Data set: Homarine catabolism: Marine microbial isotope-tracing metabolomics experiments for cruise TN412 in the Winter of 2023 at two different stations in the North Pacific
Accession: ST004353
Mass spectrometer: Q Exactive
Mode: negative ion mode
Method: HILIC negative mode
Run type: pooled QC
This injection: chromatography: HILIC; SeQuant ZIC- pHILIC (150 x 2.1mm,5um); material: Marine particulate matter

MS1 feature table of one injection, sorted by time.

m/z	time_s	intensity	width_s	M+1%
124.971	10	1.2e5	60	-
169.098	10	1.2e5	8	-
825.729	11	5.6e5	20	-
719.764	11	5.3e5	12	-
760.753	11	5.1e5	18	-
295.405	11	4.8e5	29	-
296.908	11	4.6e5	23	-
772.246	11	4.1e5	12	-
661.451	11	3.9e5	8	-
689.452	11	2.6e5	11	-
769.771	11	2.4e5	12	-
655.290	11	2.2e5	11	-
803.404	11	2.2e5	13	-
864.717	11	2.1e5	26	-
782.077	11	2.0e5	7	-
760.094	11	2.0e5	10	-
788.087	11	1.7e5	8	-
739.428	11	1.6e5	10	194
107.037	11	1.4e5	14	-
167.960	11	1.1e5	6	-
813.735	12	3.7e5	8	-
732.762	12	3.2e5	18	-
163.963	12	2.8e5	38	-
758.753	12	2.2e5	20	-
537.833	13	2.7e5	8	-
845.226	13	2.3e5	14	-
336.328	13	1.1e5	22	-
402.872	14	5.4e5	32	-
61.001	14	4.9e5	8	-
91.021	14	3.1e5	20	-
190.943	14	2.8e5	39	-
855.725	14	1.9e5	11	-
123.970	14	1.9e5	14	-
61.036	14	1.1e5	8	-
711.433	15	1.6e5	15	-
833.744	15	1.5e5	14	-
283.265	16	4.2e5	131	-
61.115	16	2.4e5	41	-
61.001	17	5.0e5	17	-
772.746	17	2.5e5	8	-
